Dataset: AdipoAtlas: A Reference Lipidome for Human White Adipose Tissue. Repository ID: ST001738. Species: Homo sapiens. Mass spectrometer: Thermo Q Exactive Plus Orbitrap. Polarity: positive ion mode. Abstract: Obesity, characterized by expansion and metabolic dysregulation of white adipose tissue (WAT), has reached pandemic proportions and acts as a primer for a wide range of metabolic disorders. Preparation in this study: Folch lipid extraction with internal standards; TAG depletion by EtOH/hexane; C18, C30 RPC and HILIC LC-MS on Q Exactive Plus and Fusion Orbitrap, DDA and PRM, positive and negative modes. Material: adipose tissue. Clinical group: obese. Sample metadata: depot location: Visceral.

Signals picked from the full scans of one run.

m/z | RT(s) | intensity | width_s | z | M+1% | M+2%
531.324 | 402 | 3.7e5 | 6 | - | - | -
732.045 | 402 | 2.7e5 | 4 | - | - | -
1135.832 | 402 | 2.2e5 | 6 | 2 | 174 | -
323.181 | 402 | 2.1e5 | 3 | - | - | -
822.561 | 402 | 2.1e5 | 5 | - | - | -
748.622 | 403 | 1.9e6 | 6 | - | - | -
742.535 | 403 | 1.6e6 | 6 | 1 | 48 | -
726.504 | 403 | 6.2e5 | 5 | 1 | 54 | -
808.019 | 403 | 4.3e5 | 10 | - | - | -
723.599 | 403 | 3.5e5 | 5 | - | - | -
752.534 | 403 | 2.6e5 | 7 | 2 | 118 | -
735.529 | 403 | 2.3e5 | 5 | - | - | -
744.494 | 403 | 5.5e5 | 6 | - | - | -
387.263 | 403 | 4.6e5 | 8 | - | - | -
214.084 | 403 | 4.4e5 | 4 | - | - | -
743.036 | 403 | 3.0e5 | 6 | - | - | -
395.767 | 403 | 2.2e5 | 4 | - | - | -
531.827 | 404 | 2.7e5 | 7 | 2 | 67 | -
751.527 | 404 | 2.2e5 | 4 | - | - | -
692.522 | 404 | 1.1e6 | 5 | 1 | 34 | 8
749.625 | 404 | 1.1e6 | 7 | - | - | -
772.548 | 404 | 5.9e5 | 5 | 1 | 38 | -
430.228 | 404 | 4.4e5 | 5 | - | - | -
810.522 | 404 | 4.1e5 | 5 | 1 | 30 | -
814.559 | 404 | 3.8e5 | 9 | 1 | 40 | -
372.746 | 404 | 3.1e5 | 5 | 2 | 45 | -
741.526 | 404 | 2.9e5 | 5 | 2 | 64 | -
702.506 | 404 | 2.9e5 | 3 | - | - | -
569.333 | 404 | 2.3e5 | 3 | - | - | -
180.978 | 405 | 2.0e6 | 4 | - | - | -
165.051 | 405 | 1.4e6 | 6 | - | - | -
807.518 | 405 | 5.4e5 | 6 | - | - | -
839.558 | 405 | 3.4e5 | 10 | - | - | -
379.772 | 405 | 3.0e5 | 4 | - | - | -
291.075 | 405 | 3.4e5 | 7 | - | - | -
824.576 | 405 | 3.0e5 | 7 | - | - | -
745.497 | 405 | 2.9e5 | 6 | - | - | -
755.036 | 405 | 2.4e5 | 6 | - | - | -
298.186 | 406 | 6.5e5 | 6 | - | - | -
214.085 | 406 | 3.8e5 | 6 | - | - | -
313.066 | 406 | 2.9e5 | 7 | - | - | -
158.012 | 406 | 2.4e6 | 5 | - | - | -
802.595 | 406 | 2.7e5 | 9 | - | - | -
692.558 | 407 | 1.9e6 | 6 | 1 | 39 | -
678.506 | 407 | 1.5e6 | 6 | 1 | 46 | -
297.092 | 407 | 1.2e6 | 8 | - | - | -
291.084 | 407 | 4.9e5 | 6 | - | - | -
161.968 | 407 | 4.0e5 | 52 | - | - | -
714.540 | 407 | 3.7e5 | 6 | - | - | -
426.988 | 407 | 2.3e5 | 20 | - | - | -
496.304 | 407 | 9.3e5 | 22 | - | - | -
796.546 | 407 | 3.4e5 | 9 | - | - | -
198.951 | 408 | 4.6e5 | 46 | - | - | -
178.144 | 408 | 2.2e5 | 6 | - | - | -
202.969 | 408 | 2.2e5 | 24 | - | - | -
280.954 | 409 | 1.2e6 | 42 | - | - | -
774.564 | 409 | 8.1e5 | 10 | 1 | 47 | -
362.957 | 409 | 4.7e5 | 25 | - | - | -
700.488 | 409 | 2.9e5 | 6 | - | - | -
156.042 | 410 | 6.0e5 | 7 | - | - | -
776.579 | 410 | 4.7e5 | 12 | - | - | -
830.033 | 410 | 2.9e5 | 24 | 2 | 53 | -
487.298 | 410 | 2.5e5 | 5 | - | - | -
498.782 | 410 | 2.1e5 | 6 | - | - | -
282.950 | 410 | 4.5e5 | 40 | - | - | -
298.347 | 410 | 2.1e5 | 51 | - | - | -
245.078 | 411 | 2.2e5 | 33 | - | - | -
175.985 | 411 | 1.7e6 | 69 | - | - | -
568.376 | 411 | 2.0e5 | 12 | 3 | 84 | -
158.978 | 412 | 3.3e5 | 59 | - | - | -
247.004 | 412 | 3.2e5 | 38 | - | - | -
239.978 | 412 | 2.7e5 | 48 | - | - | -
262.981 | 413 | 1.8e6 | 39 | - | - | -
199.039 | 413 | 1.8e6 | 50 | - | - | -
222.005 | 413 | 1.3e6 | 35 | - | - | -
199.999 | 413 | 1.3e6 | 69 | - | - | -
158.154 | 413 | 8.6e5 | 78 | - | - | -
344.984 | 413 | 7.3e5 | 29 | - | - | -
202.994 | 413 | 7.0e5 | 61 | - | - | -
183.061 | 413 | 6.9e5 | 48 | - | - | -
496.806 | 413 | 5.1e5 | 19 | 2 | 37 | -
518.819 | 414 | 7.8e5 | 40 | 2 | 35 | -
818.590 | 414 | 2.0e5 | 8 | - | - | -
198.989 | 415 | 6.8e5 | 47 | - | - | -
785.505 | 415 | 3.7e5 | 18 | 2 | 94 | -
518.317 | 416 | 1.4e6 | 43 | 1 | 19 | -
211.012 | 416 | 1.4e6 | 55 | - | - | -
520.795 | 417 | 2.3e5 | 36 | 2 | 61 | -
790.559 | 420 | 5.1e5 | 8 | - | - | -
176.983 | 421 | 3.4e5 | 57 | - | - | -
223.096 | 421 | 3.0e5 | 20 | - | - | -
201.072 | 421 | 2.6e5 | 36 | - | - | -
158.973 | 422 | 1.1e6 | 62 | - | - | -
217.049 | 422 | 3.4e5 | 37 | - | - | -
157.084 | 422 | 2.5e5 | 42 | - | - | -
200.947 | 422 | 2.1e5 | 44 | - | - | -
559.701 | 422 | 2.1e5 | 9 | - | - | -
511.328 | 424 | 4.2e5 | 6 | - | - | -
474.291 | 424 | 2.9e5 | 20 | 2 | 47 | -
179.035 | 425 | 2.4e5 | 24 | - | - | -
559.032 | 425 | 4.1e5 | 29 | - | - | -
176.023 | 426 | 6.4e5 | 47 | - | - | -
214.095 | 427 | 3.8e5 | 13 | - | - | -
182.058 | 428 | 2.1e5 | 6 | - | - | -
166.084 | 428 | 7.7e5 | 6 | 1 | 9 | -
559.367 | 428 | 3.5e5 | 27 | - | - | -
542.808 | 428 | 2.4e5 | 24 | 2 | 52 | -
474.255 | 429 | 2.1e5 | 6 | - | - | -
184.144 | 429 | 5.9e5 | 49 | - | - | -
574.042 | 429 | 3.4e5 | 37 | - | - | -
553.338 | 429 | 2.7e5 | 6 | 2 | 59 | -
165.051 | 431 | 1.9e6 | 45 | - | - | -
297.991 | 432 | 2.7e5 | 45 | - | - | -
235.913 | 432 | 2.4e5 | 27 | - | - | -
342.212 | 433 | 9.3e5 | 7 | 1 | 14 | -
173.078 | 433 | 2.1e5 | 43 | - | - | -
341.118 | 434 | 1.5e6 | 7 | 1 | 14 | -
335.110 | 434 | 5.9e5 | 7 | 1 | 14 | -
357.092 | 434 | 2.3e5 | 6 | - | - | -
210.028 | 434 | 2.0e5 | 48 | - | - | -
170.129 | 435 | 4.7e5 | 44 | - | - | -
544.357 | 435 | 3.1e5 | 9 | 1 | 22 | -
807.518 | 436 | 3.7e5 | 13 | 2 | 75 | -
163.098 | 436 | 2.3e5 | 3 | - | - | -
162.969 | 437 | 5.6e5 | 240 | - | - | -
189.073 | 438 | 2.6e5 | 36 | - | - | -
233.915 | 438 | 2.5e5 | 30 | - | - | -
214.085 | 438 | 4.7e5 | 6 | - | - | -
544.692 | 439 | 2.2e5 | 18 | 3 | 77 | -
541.333 | 440 | 4.0e5 | 34 | - | - | -
650.439 | 440 | 8.0e5 | 7 | 1 | 33 | 8
171.149 | 441 | 5.0e5 | 73 | - | - | -
180.978 | 441 | 2.1e6 | 8 | - | - | -
837.682 | 441 | 8.4e5 | 8 | - | - | -
801.684 | 441 | 2.5e5 | 7 | - | - | -
315.964 | 441 | 2.4e5 | 43 | - | - | -
540.330 | 442 | 1.9e6 | 45 | 2 | 52 | -
427.327 | 442 | 4.3e5 | 7 | 2 | 58 | -
851.544 | 442 | 2.3e5 | 16 | - | - | -
214.084 | 442 | 4.9e5 | 5 | - | - | -
574.377 | 444 | 2.2e5 | 9 | - | - | -
214.095 | 444 | 3.5e5 | 13 | - | - | -
573.708 | 445 | 3.8e5 | 31 | - | - | -
818.719 | 445 | 2.5e5 | 9 | 1 | 31 | -
789.684 | 445 | 1.6e6 | 9 | 1 | 50 | 14
803.700 | 445 | 2.6e5 | 10 | 1 | 71 | -
817.715 | 447 | 3.9e5 | 9 | - | - | -
533.341 | 448 | 2.7e5 | 6 | 1 | 25 | -
830.391 | 448 | 1.0e6 | 5 | 1 | 40 | 12
761.652 | 449 | 1.3e6 | 8 | 1 | 45 | 12
731.606 | 449 | 4.2e5 | 11 | 1 | 50 | -
184.073 | 449 | 2.9e5 | 3 | - | - | -
808.409 | 450 | 7.4e5 | 8 | 1 | 39 | 15
839.700 | 450 | 7.0e5 | 9 | 1 | 53 | -
849.623 | 450 | 7.0e5 | 6 | 1 | 59 | -
825.684 | 450 | 5.8e5 | 9 | 1 | 62 | -
755.603 | 450 | 5.1e5 | 7 | 1 | 54 | 13
434.298 | 450 | 2.5e5 | 8 | - | - | -
425.311 | 451 | 1.5e6 | 8 | 2 | 58 | -
851.640 | 451 | 1.0e6 | 10 | 1 | 53 | -
404.708 | 451 | 4.6e5 | 8 | 2 | 47 | -
496.304 | 451 | 3.4e5 | 16 | - | - | -
849.681 | 451 | 2.7e5 | 8 | 1 | 75 | -
831.650 | 452 | 3.1e5 | 7 | - | - | -
223.096 | 453 | 3.3e5 | 36 | - | - | -
170.027 | 453 | 2.4e5 | 65 | - | - | -
822.653 | 453 | 4.1e5 | 11 | - | - | -
830.032 | 453 | 2.4e5 | 10 | 2 | 64 | -
418.330 | 454 | 4.8e5 | 6 | 2 | 51 | -
588.383 | 454 | 3.4e5 | 22 | - | - | -
559.032 | 454 | 3.3e5 | 14 | - | - | -
832.151 | 454 | 2.8e5 | 7 | 2 | 154 | -
827.699 | 455 | 2.3e6 | 11 | 1 | 58 | -
212.074 | 455 | 1.5e6 | 94 | - | - | -
797.652 | 455 | 8.7e5 | 7 | 1 | 54 | -
841.715 | 455 | 8.6e5 | 12 | 1 | 52 | -
821.649 | 455 | 7.9e5 | 11 | - | - | -
435.305 | 455 | 6.4e5 | 10 | 2 | 55 | -
719.605 | 455 | 5.0e5 | 6 | - | - | -
911.652 | 455 | 2.1e5 | 8 | - | - | -
728.575 | 455 | 5.9e5 | 9 | 1 | 23 | -
412.303 | 456 | 7.4e5 | 9 | 2 | 53 | -
214.085 | 456 | 4.6e5 | 17 | - | - | -
419.311 | 457 | 3.3e5 | 8 | - | - | -
807.634 | 457 | 1.5e6 | 10 | 1 | 55 | -
727.572 | 457 | 1.1e6 | 10 | - | - | -
436.303 | 457 | 2.7e5 | 9 | - | - | -
628.361 | 457 | 2.4e5 | 5 | - | - | -
214.095 | 458 | 4.3e5 | 8 | - | - | -
372.272 | 458 | 3.7e5 | 8 | 2 | 45 | -
823.608 | 458 | 2.1e5 | 8 | 1 | 53 | -
589.052 | 458 | 2.1e5 | 3 | - | - | -
783.637 | 459 | 1.5e6 | 8 | 1 | 51 | -
559.367 | 459 | 3.8e5 | 12 | - | - | -
819.648 | 459 | 3.4e5 | 6 | 2 | 60 | -
829.530 | 459 | 2.7e5 | 16 | - | - | -
771.637 | 460 | 1.2e6 | 6 | 1 | 53 | -
837.682 | 460 | 1.0e6 | 9 | - | - | -
741.655 | 460 | 5.9e5 | 7 | 1 | 14 | -
420.319 | 460 | 2.7e5 | 12 | - | - | -
